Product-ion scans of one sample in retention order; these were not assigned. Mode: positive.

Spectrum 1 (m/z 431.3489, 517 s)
mz	109.0986	119.0838	123.0385	137.1001	158.9668	159.1174	189.1269	332.8370	373.2913	375.1989	375.3377	397.3172	429.2713	429.3282
rel_int	95	78	84	86	73	72	72	75	73	84	75	75	100	86

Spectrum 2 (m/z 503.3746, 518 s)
mz	117.0509	164.9212	178.9884	209.0341	278.1333	319.1903	331.1507	336.1641	347.2236	361.2780	371.3155	432.8390	501.2918	501.3808
rel_int	72	46	48	54	42	43	68	47	43	53	54	46	46	100

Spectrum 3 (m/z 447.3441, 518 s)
mz	77.8987	109.1003	153.1243	175.9631	179.1040	214.9135	231.1037	339.2292	389.2278	405.2674	445.2512	445.2866	445.3199	445.3699
rel_int	55	55	59	54	71	65	55	72	65	55	54	59	100	73

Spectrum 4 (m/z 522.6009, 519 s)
mz	135.1170	151.1455	189.1623	192.1827	211.0993	243.2872	253.1138	257.1130	263.1641	309.1347	310.1749	368.1956	468.8676	522.6015
rel_int	29	19	18	19	19	37	22	18	25	18	18	19	22	100

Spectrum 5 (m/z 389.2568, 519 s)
mz	137.1116	161.0967	177.0895	179.1484	184.8835	192.9781	219.2121	263.1608	272.8343	277.1609	319.2455	325.2622	326.1854	387.2391
rel_int	58	55	100	52	63	56	57	57	54	55	69	62	51	93

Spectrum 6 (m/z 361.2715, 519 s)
mz	90.9743	100.9335	111.0467	140.9533	149.0217	175.0401	179.1428	193.9720	208.9648	226.9439	235.1269	305.2242	341.2113	343.1774
rel_int	39	39	48	90	100	45	38	42	42	37	52	37	36	49

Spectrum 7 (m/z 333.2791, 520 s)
mz	107.0853	109.1069	110.1050	121.0991	145.0159	161.1322	197.0773	211.2008	224.1253	253.1299	269.1160	273.0977	331.2108	333.2838
rel_int	32	32	26	42	37	27	25	28	30	25	30	36	100	27

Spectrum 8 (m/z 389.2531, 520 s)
mz	108.0927	155.0737	195.0965	196.9915	247.1741	257.1069	274.1347	276.1255	301.2216	309.1735	321.0834	364.7516	387.2350	389.2505
rel_int	21	23	17	21	18	18	17	23	22	23	23	20	22	100

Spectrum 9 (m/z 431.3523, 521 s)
mz	97.0623	141.0031	206.1321	249.1808	251.1925	263.0869	275.1375	311.2979	321.1440	370.2689	429.2426	429.2913	429.3235	431.3509
rel_int	39	33	37	32	33	42	40	34	34	33	32	50	93	100

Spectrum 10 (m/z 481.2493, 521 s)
mz	123.1182	129.8893	131.0875	137.0560	254.1127	254.2855	282.3283	288.9178	419.3069	424.3636	425.1886	464.5278	479.2680	481.2479
rel_int	36	37	47	34	34	35	39	39	39	46	51	56	48	100

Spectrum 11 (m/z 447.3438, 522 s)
mz	97.0682	109.1029	206.1637	219.1418	251.1769	305.1379	335.1872	337.1687	359.2873	385.3079	387.3137	405.8169	444.4904	445.3274
rel_int	56	51	53	71	58	52	57	54	53	68	71	52	55	100

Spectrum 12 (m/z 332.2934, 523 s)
mz	93.0668	116.0667	132.9580	144.0037	145.0733	147.0096	149.1287	190.9706	212.0084	255.1668	275.1307	292.1402	330.1227	330.1886
rel_int	70	73	55	60	100	65	67	55	67	63	70	58	72	70

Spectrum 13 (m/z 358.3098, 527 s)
mz	96.0842	105.0681	109.0653	131.0804	137.0977	181.0901	192.0972	205.0876	205.1501	222.9231	229.0868	233.1109	256.1629	301.1695
rel_int	67	78	100	75	82	84	98	71	76	82	76	87	82	76

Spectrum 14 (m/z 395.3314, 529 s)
mz	93.0707	99.0528	107.0461	116.0689	135.1149	141.0220	148.1219	168.1162	172.9086	177.0844	183.1127	227.1421	242.0783	393.2029
rel_int	39	45	40	40	46	40	44	48	42	38	43	44	45	100

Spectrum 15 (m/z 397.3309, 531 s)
mz	109.0696	123.0453	151.1408	157.1003	164.0686	209.1349	215.1471	247.2023	260.0899	279.1235	295.1487	376.1558	395.1938	397.3296
rel_int	36	39	36	38	42	38	39	37	37	68	42	48	38	100

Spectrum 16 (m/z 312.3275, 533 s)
mz	100.0895	139.0036	148.9368	149.1342	179.0656	183.0668	191.0834	205.0817	217.8529	225.1097	230.0790	243.0825	310.3086	312.3243
rel_int	16	16	21	19	21	17	18	17	16	17	18	17	30	100

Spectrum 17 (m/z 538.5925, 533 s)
mz	111.1160	122.0999	147.1134	222.1304	237.1058	267.1538	282.3203	377.2796	477.3790	496.2640	535.2585	536.5801	536.7838	538.5948
rel_int	19	16	15	16	15	15	16	15	15	15	21	71	16	100

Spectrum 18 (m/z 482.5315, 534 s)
mz	121.0618	137.1280	155.0017	167.1394	226.2496	254.2829	258.2836	259.2859	286.3067	421.2116	450.2359	464.5142	480.5070	482.5272
rel_int	5	7	4	4	7	18	12	7	4	5	5	16	8	100

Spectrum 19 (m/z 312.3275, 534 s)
mz	109.1006	111.0446	130.1160	131.0895	145.0661	167.0365	186.1903	186.2256	189.1705	237.0076	242.2886	259.0731	271.1602	312.3237
rel_int	26	24	28	28	24	25	31	31	27	34	22	26	29	100

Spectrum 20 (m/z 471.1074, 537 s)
mz	116.0517	117.0579	121.1032	123.1200	135.0797	153.1288	172.1134	303.2310	304.8448	305.1437	381.1818	415.2924	469.3585	471.1081
rel_int	52	39	34	36	35	34	100	37	41	36	31	38	62	37

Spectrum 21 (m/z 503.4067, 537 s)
mz	157.1198	185.1106	193.0811	207.1357	237.1022	319.2235	391.2089	416.3936	435.2221	443.9938	445.3998	485.3882	486.4047	501.3891
rel_int	19	15	15	17	15	17	19	17	17	19	15	23	19	100

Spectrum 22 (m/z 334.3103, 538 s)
mz	105.0657	111.1114	121.1008	124.0757	139.1064	161.1265	165.0228	221.1370	248.2068	252.1734	275.1631	294.3068	332.2186	332.3383
rel_int	66	67	100	72	83	55	73	64	70	58	59	56	98	59

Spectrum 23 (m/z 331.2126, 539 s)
mz	91.0537	95.0876	179.0356	187.1142	199.0071	199.1419	199.8784	201.1100	209.1224	237.1539	259.1523	273.1529	295.3286	329.1964
rel_int	64	89	91	100	84	98	80	98	95	80	61	100	64	68

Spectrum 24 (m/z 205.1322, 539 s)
mz	68.9044	108.0736	129.0711	137.1019	146.1031	157.0123	188.1311	190.9727
rel_int	5	39	37	50	43	31	100	19

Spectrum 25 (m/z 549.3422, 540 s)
mz	165.0483	181.0468	205.1154	403.3651	419.2726	437.2145	487.4101	489.3194	490.3203	497.4624	502.3798	546.3770	547.2803	549.3395
rel_int	26	19	19	20	21	36	24	21	42	22	24	23	30	100

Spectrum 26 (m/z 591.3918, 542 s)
mz	125.1001	169.0694	203.1421	267.1273	362.3447	425.2278	434.3922	479.2575	480.2545	565.3276	589.3511	589.4149	589.4678	591.3845
rel_int	9	9	9	9	9	9	9	13	12	9	12	9	22	100

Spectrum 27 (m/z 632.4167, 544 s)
mz	137.0606	221.1115	226.9543	248.1260	266.1417	286.3006	293.1720	477.3344	512.3344	563.3426	629.2740	629.4774	630.2750	632.4228
rel_int	41	42	98	72	100	47	45	71	43	42	76	56	99	92

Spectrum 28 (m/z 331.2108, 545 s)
mz	111.0784	126.0975	153.0136	167.0342	194.9938	199.0221	214.0830	215.1268	229.0781	235.0694	261.1118	265.1633	326.9701	331.2091
rel_int	12	12	15	11	13	12	11	13	13	10	14	11	11	100

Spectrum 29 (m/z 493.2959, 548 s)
mz	113.0186	147.0820	154.1653	155.0141	172.1242	181.0955	249.1901	256.2570	259.1308	349.1989	477.4756	490.3982	491.4315	493.3008
rel_int	62	61	61	58	57	62	70	63	57	100	86	80	60	83

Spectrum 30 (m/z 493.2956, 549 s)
mz	95.0880	111.0845	169.0516	212.9978	214.1904	220.9514	240.9244	347.2193	352.2031	383.2099	477.4739	490.3266	491.3204	491.4093
rel_int	40	40	53	40	43	50	41	51	40	44	55	44	100	42

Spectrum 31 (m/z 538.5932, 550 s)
mz	102.1086	123.0406	208.1316	237.1362	254.1400	282.3130	284.2874	404.8301	495.2989	496.2991	497.3026	536.3923	536.6002	538.5916
rel_int	6	4	6	7	5	5	5	4	100	45	6	4	18	28

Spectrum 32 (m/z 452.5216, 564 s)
mz	107.0107	109.0957	114.0977	115.0714	137.1349	184.1692	213.1626	214.2477	242.2907	251.2325	371.2254	413.2592	450.5000	452.5172
rel_int	5	5	5	4	5	4	7	5	5	5	5	5	5	100

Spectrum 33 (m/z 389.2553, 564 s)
mz	127.0732	138.1526	149.0222	163.1463	218.1871	245.1714	251.1094	293.1368	331.1629	331.2195	367.3509	373.2107	373.2473	387.2383
rel_int	74	78	89	93	80	78	76	85	70	78	89	100	70	94

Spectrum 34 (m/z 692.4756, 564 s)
mz	109.1003	163.1133	172.9916	284.2989	360.3221	438.4850	587.1168	610.4716	632.4474	689.4358	689.5101	690.4452	690.4929	692.4661
rel_int	16	16	15	15	100	36	14	24	30	16	31	16	18	97

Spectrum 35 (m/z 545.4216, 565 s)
mz	123.0094	193.0800	223.0531	279.1222	341.1808	379.2330	401.3127	483.4280	485.3910	509.2978	542.3760	542.4215	543.3168	543.4323
rel_int	25	41	27	26	24	24	25	27	28	28	25	42	41	100

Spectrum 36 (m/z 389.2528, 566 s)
mz	107.0870	123.1178	149.0195	187.1226	235.0960	277.1476	293.1781	323.1544	329.2185	331.1860	347.7825	360.3205	387.2315	389.2494
rel_int	12	10	17	11	14	10	10	10	10	14	10	10	11	100

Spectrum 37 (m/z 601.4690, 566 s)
mz	138.0756	219.1364	226.9501	264.1428	265.1109	322.1690	435.3840	447.2650	456.2563	499.3644	515.4457	598.9182	599.4634	601.4705
rel_int	17	18	16	16	16	22	18	18	16	17	25	18	48	100

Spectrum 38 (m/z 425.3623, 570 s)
mz	97.1021	149.1312	161.1220	230.0821	233.1110	265.0985	275.2033	282.3179	299.1072	309.2048	391.1758	423.1544	423.3140	425.3598
rel_int	7	7	7	7	7	7	6	7	6	8	6	6	8	100

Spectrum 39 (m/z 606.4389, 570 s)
mz	244.9448	276.1629	304.1504	322.1631	323.1672	336.2260	392.2867	434.2869	438.2887	446.3675	546.4061	603.3735	603.4887	604.4655
rel_int	14	35	17	100	32	14	13	15	15	15	15	13	18	15

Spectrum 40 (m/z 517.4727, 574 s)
mz	123.0411	233.1883	250.1429	291.2632	296.1481	347.3512	376.2966	387.2925	459.3219	514.5400	515.3745	515.4421	515.5400	517.4734
rel_int	8	11	37	8	9	8	8	8	9	20	10	26	18	100

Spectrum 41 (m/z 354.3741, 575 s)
mz	100.0769	123.1158	144.1432	147.1188	160.1565	167.0990	215.0823	284.2942	285.1755	300.2949	301.3055	320.2114	337.2025	354.3744
rel_int	47	44	51	56	43	45	50	100	50	44	56	44	46	45

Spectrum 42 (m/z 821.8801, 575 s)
mz	108.0848	226.9552	340.3563	453.5273	466.5250	467.5342	480.5146	481.5298	482.5316	483.5324	484.5287	510.5599	512.5701	819.5637
rel_int	5	5	11	5	7	6	21	5	100	33	7	8	5	6

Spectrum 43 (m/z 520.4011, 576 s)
mz	149.1002	232.1348	250.1445	251.1481	278.1384	279.1324	296.1487	408.2721	435.1999	517.4236	517.4648	518.4241	518.4937	520.3981
rel_int	17	28	100	23	72	24	24	21	21	17	22	18	20	41

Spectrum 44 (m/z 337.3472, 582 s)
mz	109.1026	135.1146	142.1182	150.1365	204.1335	205.1956	210.1086	224.0983	228.1868	306.2612	309.1696	322.3074	335.1736	335.2119
rel_int	90	88	92	86	98	69	84	76	92	88	100	75	71	80

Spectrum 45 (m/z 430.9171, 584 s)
mz	125.0226	158.9625	226.9485	233.1083	245.0262	291.2298	293.1228	331.2235	348.2555	391.2867	429.2071	429.2473	429.2866	429.3759
rel_int	15	100	84	18	15	15	18	15	15	16	24	23	33	23

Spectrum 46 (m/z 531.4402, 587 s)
mz	109.1049	123.0417	297.2829	403.2827	417.3688	431.3899	431.4201	474.3965	528.2986	528.5406	529.2925	529.3586	529.4218	529.4606
rel_int	24	28	21	34	23	28	26	22	21	41	27	21	100	63

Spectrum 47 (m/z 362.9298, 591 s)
mz	158.9639	161.1349	191.1773	193.0799	207.0649	223.1584	226.9517	275.1345	293.2133	295.1127	346.7157	361.1928	361.2284	361.2706
rel_int	40	14	13	13	13	15	35	18	15	15	14	36	62	100

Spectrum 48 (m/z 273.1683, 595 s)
mz	96.0880	107.0727	122.1635	154.1181	176.1370	184.1101	214.1231	219.1647	273.1686
rel_int	43	44	6	32	37	32	29	43	100

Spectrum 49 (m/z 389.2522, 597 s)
mz	107.0688	124.1206	149.0252	176.1102	191.0670	219.0562	233.0716	252.2693	262.1482	341.2006	362.2357	387.1660	387.2340	389.2493
rel_int	8	8	9	7	7	7	7	7	7	7	7	7	11	100

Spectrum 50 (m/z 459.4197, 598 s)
mz	226.9925	322.3120	349.1923	359.1783	374.2844	374.7063	377.1761	389.3327	402.3165	403.7270	404.2111	457.2820	457.4028	459.4162
rel_int	10	10	11	10	10	12	9	9	9	11	10	13	19	100

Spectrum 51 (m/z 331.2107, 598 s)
mz	105.0317	107.0875	109.0967	172.1142	187.1616	193.0893	203.1004	215.0920	229.1055	257.1360	272.0992	273.0850	329.1966	331.2090
rel_int	12	16	12	17	12	18	12	14	12	13	12	14	13	100

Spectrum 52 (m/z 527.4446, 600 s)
mz	273.1736	282.3117	375.3188	459.4025	469.3557	524.3106	524.3470	524.5963	525.2816	525.3496	525.4225	525.6060	525.8539	527.4443
rel_int	8	8	8	10	10	8	13	13	13	16	15	10	11	100

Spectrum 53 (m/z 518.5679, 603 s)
mz	175.9559	207.1370	256.2680	270.3150	291.1615	347.1728	499.5503	515.2686	515.4452	515.5295	516.4485	516.5026	516.5532	518.5677
rel_int	6	6	7	7	7	8	6	6	20	6	7	8	6	100

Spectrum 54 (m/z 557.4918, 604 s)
mz	217.9310	226.9510	291.1636	310.8298	361.2768	457.3414	541.0944	554.3735	554.8754	555.3604	555.4027	555.4563	555.4696	557.4927
rel_int	15	34	15	13	14	16	15	20	20	17	16	34	16	100

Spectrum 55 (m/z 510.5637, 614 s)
mz	238.2500	240.2665	254.2821	255.2842	258.2773	282.3110	283.3203	492.5474	507.3266	507.5577	508.3296	508.5416	508.5751	510.5597
rel_int	3	5	7	4	5	9	7	7	10	9	6	11	18	100

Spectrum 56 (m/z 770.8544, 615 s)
mz	180.8492	226.9498	237.1518	294.9393	362.9240	379.2035	431.9118	438.3096	494.5653	495.5709	529.4615	701.4386	767.6564	768.6047
rel_int	21	100	22	48	62	22	19	22	60	33	21	26	20	24

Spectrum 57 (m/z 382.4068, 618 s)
mz	116.1019	130.1254	163.0227	203.0890	216.2318	217.1049	233.1145	241.1535	259.1538	315.2096	323.2166	326.3479	336.3289	382.4038
rel_int	84	72	44	46	42	49	41	44	100	76	43	41	45	78

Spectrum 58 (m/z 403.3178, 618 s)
mz	107.0854	121.0621	134.0322	158.9610	181.0450	190.9820	283.2690	305.1450	319.2107	331.2224	341.1827	359.1895	401.2918	403.3166
rel_int	51	52	43	47	44	46	43	44	43	51	45	45	72	100

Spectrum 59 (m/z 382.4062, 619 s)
mz	96.0802	97.1032	123.0427	137.1371	140.1395	158.1520	159.1521	172.1683	194.1242	196.1232	226.1287	315.1861	321.3466	382.4017
rel_int	13	12	12	15	19	100	18	14	13	14	13	13	13	89

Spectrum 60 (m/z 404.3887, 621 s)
mz	95.0860	123.0407	137.0674	188.0307	195.0296	233.1185	249.1430	275.1109	278.1863	291.2156	293.1719	309.2433	364.2802	404.3881
rel_int	43	46	50	45	45	52	61	43	48	50	50	51	45	100

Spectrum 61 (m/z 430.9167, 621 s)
mz	107.0831	158.9619	165.0986	179.1002	187.1421	226.9461	249.1587	275.1670	291.1715	345.2047	374.2084	387.2335	429.2336	429.2504
rel_int	22	100	20	20	23	46	22	20	21	22	30	30	35	32

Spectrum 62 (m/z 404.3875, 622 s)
mz	155.0662	209.0846	235.1240	289.1340	302.2482	305.1862	330.2638	331.1940	333.2001	343.0079	347.1820	349.4110	389.2397	402.4019
rel_int	33	38	31	33	34	37	31	36	33	36	56	46	36	100

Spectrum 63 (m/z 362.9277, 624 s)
mz	158.9621	181.0829	226.9477	249.1950	251.1240	260.0382	261.1466	275.1589	275.1977	304.1576	305.2026	361.1626	361.2232	361.2701
rel_int	57	20	55	16	16	17	15	19	26	16	18	35	71	100

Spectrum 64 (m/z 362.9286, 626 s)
mz	123.0404	135.0061	158.9637	175.1140	179.1083	226.9510	275.2005	302.2207	303.1485	305.1768	307.1854	361.1963	361.2303	361.2707
rel_int	19	14	60	20	22	39	15	19	32	30	14	42	82	100

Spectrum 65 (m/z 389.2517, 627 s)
mz	123.0808	184.8868	184.9761	192.1418	215.8487	221.0729	251.1293	275.1281	278.8081	334.2059	347.1646	353.8120	387.2380	389.2502
rel_int	7	7	7	8	8	7	7	9	7	7	7	8	13	100

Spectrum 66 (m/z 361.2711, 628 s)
mz	113.0612	122.0936	123.0919	158.9617	226.9468	237.1555	263.1456	273.1115	291.1214	301.2119	305.0966	332.0576	359.2297	361.2680
rel_int	36	40	36	57	100	38	35	36	34	42	41	36	58	54

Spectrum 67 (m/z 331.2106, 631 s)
mz	91.0506	119.0820	123.0810	131.0901	138.0624	188.1161	189.0372	191.9435	213.8768	268.2620	273.1479	275.1581	329.1877	331.2112
rel_int	22	21	21	20	23	22	22	20	29	20	19	21	26	100

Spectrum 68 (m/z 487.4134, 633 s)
mz	95.0904	101.0661	255.1183	276.1798	359.1945	415.1862	415.3646	419.3087	429.3699	438.4890	485.2371	485.2829	485.3915	487.4130
rel_int	39	35	34	32	31	33	33	38	43	35	34	45	63	100

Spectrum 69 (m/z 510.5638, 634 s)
mz	110.8625	226.9464	242.2820	254.2826	256.2607	258.2736	282.3151	284.2972	492.5474	507.3236	507.5679	508.3328	508.5762	510.5618
rel_int	7	7	10	18	8	8	18	8	15	17	10	11	64	100

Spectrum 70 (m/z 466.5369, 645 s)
mz	165.0954	203.1032	209.0788	211.0566	221.0821	226.2465	233.0842	270.3128	295.1492	337.1968	463.3083	464.2581	464.3066	466.5342
rel_int	5	4	6	5	4	4	5	5	6	5	10	4	20	100

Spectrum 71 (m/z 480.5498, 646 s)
mz	126.1111	137.1330	181.0879	237.1094	254.2835	256.2655	268.1313	302.0379	329.1478	464.5200	477.3053	477.3481	478.2696	480.5508
rel_int	11	10	16	12	20	16	10	11	10	12	19	10	14	100

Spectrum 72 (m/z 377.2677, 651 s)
mz	113.0566	124.9289	137.1303	149.1918	205.1187	217.1219	261.1115	291.1238	317.1329	319.1898	331.2517	332.1906	359.2564	375.2435
rel_int	38	34	39	35	43	45	88	40	40	62	33	39	41	100

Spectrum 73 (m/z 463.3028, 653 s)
mz	106.9515	181.0841	251.1212	252.0798	291.1174	333.2823	336.1868	348.1995	403.2794	404.3183	461.2822	461.3221	461.3549	463.3006
rel_int	11	13	13	14	11	13	11	10	12	13	29	12	34	100

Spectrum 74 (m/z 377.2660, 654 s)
mz	107.9601	137.0696	163.0756	175.1427	181.0865	291.1440	295.0284	305.2067	317.1924	319.1279	319.1867	362.2465	375.2378	377.2621
rel_int	23	23	20	22	25	20	21	20	22	21	34	21	100	37

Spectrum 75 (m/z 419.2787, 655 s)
mz	120.0625	191.0685	226.9459	249.1826	250.2551	329.1979	361.2323	371.2069	400.2881	401.3021	417.2478	417.2823	417.3263	419.2734
rel_int	9	9	11	8	9	8	8	9	8	9	27	23	10	100

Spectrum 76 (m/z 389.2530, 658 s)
mz	104.9923	117.0591	149.0189	193.0854	194.1212	247.1357	263.1634	287.1453	317.1960	329.8866	340.6591	341.2067	387.2475	389.2506
rel_int	5	5	5	5	5	5	5	6	5	5	5	5	12	100

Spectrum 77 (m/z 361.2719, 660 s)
mz	90.9771	122.0320	139.1096	158.9639	163.0711	178.9862	186.1311	209.0806	234.1216	245.1573	247.1308	274.2598	275.1248	344.7287
rel_int	90	87	68	100	58	56	79	56	73	62	60	58	62	75

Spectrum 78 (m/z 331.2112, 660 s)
mz	87.0966	94.9329	125.0938	160.1335	162.1319	164.1045	166.1300	193.0477	215.1239	216.1147	273.1605	274.1639	329.1078	331.2091
rel_int	10	9	11	10	13	9	11	10	9	9	10	11	10	100

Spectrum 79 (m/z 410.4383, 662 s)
mz	123.1163	158.1518	172.1657	199.0620	200.1953	203.1745	250.1976	277.1162	288.2086	329.1628	379.1972	390.2883	408.2446	410.4351
rel_int	12	92	25	13	12	12	12	17	13	13	12	12	35	100

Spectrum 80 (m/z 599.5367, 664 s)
mz	122.0982	123.0478	193.0839	226.9521	237.1127	249.1783	492.5505	523.3184	596.3922	597.3395	597.3782	597.5177	597.6356	599.5384
rel_int	17	13	26	27	14	12	27	11	15	13	15	22	28	100

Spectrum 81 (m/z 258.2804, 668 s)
mz	111.0431	121.1018	147.9554	148.8914	171.1056	178.9866	185.1146	190.9798	195.1029	215.1305	238.1562	245.1377	256.1260	256.2088
rel_int	51	40	41	61	63	100	33	36	62	49	29	61	42	64

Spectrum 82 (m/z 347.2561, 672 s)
mz	111.0196	123.0777	165.0875	177.0844	193.0835	221.1245	237.1397	247.1273	277.1220	285.1444	289.1444	301.1768	304.1199	345.1949
rel_int	53	100	55	51	54	61	45	53	62	48	55	48	46	45

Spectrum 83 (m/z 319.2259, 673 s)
mz	111.0555	123.0411	132.1082	160.1160	162.0966	176.1431	203.1089	209.0058	209.1122	241.0733	264.1602	317.1759	317.2190	319.2267
rel_int	62	66	62	67	93	66	70	100	84	84	64	75	67	74

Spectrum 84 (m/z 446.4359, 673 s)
mz	138.0926	226.0220	235.1032	249.1824	259.0194	277.1456	327.2585	335.1949	349.2381	351.1813	360.3033	385.3087	391.2319	443.2986
rel_int	62	62	62	67	62	65	63	65	68	65	67	100	68	72

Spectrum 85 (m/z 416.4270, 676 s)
mz	116.0546	135.0832	155.0696	167.0685	232.1046	261.1517	333.1767	345.1884	349.1602	349.1899	357.3099	359.2238	399.2456	416.4265
rel_int	10	8	8	10	8	8	9	8	8	8	11	11	8	100

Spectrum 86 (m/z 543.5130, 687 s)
mz	136.1105	162.1070	257.1366	273.0724	298.1733	335.1772	471.4204	485.3909	541.2546	541.3284	541.3392	541.4127	541.4941	543.5123
rel_int	8	7	7	10	7	9	10	7	10	7	9	9	38	100

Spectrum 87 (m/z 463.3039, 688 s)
mz	153.0535	226.9531	291.1585	333.2233	405.3371	420.2624	443.3517	460.3517	460.4269	461.1914	461.2888	461.3040	461.3555	463.3009
rel_int	13	16	15	11	10	10	10	21	14	14	27	19	22	100

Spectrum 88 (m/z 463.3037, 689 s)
mz	123.0424	261.1539	347.2462	384.9506	405.3684	417.2599	419.2299	443.3582	445.2550	461.2599	461.2683	461.2860	461.3500	463.3008
rel_int	12	11	17	11	11	10	14	14	14	12	26	29	17	100

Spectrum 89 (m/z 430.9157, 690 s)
mz	90.9790	116.0564	158.9647	183.0835	218.9213	219.1039	226.9498	227.0947	275.1230	287.0707	297.1977	416.2850	428.2890	429.2829
rel_int	41	22	58	29	30	26	100	24	38	23	23	24	34	25

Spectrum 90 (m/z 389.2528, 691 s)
mz	103.9636	109.0989	123.0765	123.1162	188.9802	197.0702	209.0836	221.0852	255.1804	331.1894	331.2155	341.1894	387.2255	389.2507
rel_int	7	7	6	6	6	6	6	8	6	8	13	8	16	100

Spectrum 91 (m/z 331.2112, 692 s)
mz	121.9724	127.1478	161.0893	181.1223	205.1274	212.1042	226.1502	248.0009	265.1310	268.2644	275.1242	298.9115	329.1816	331.2080
rel_int	13	10	12	9	24	9	10	10	10	10	10	12	15	100

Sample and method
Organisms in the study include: Acropora, Porites
MS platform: maXis
Transect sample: D
Setting: Millennium island
Method: maXis qTOF positive mode
Material: coral or algae tissue disc
Extract: 70% methanol
Project: Southern Line Islands Coral Interactions metabolome
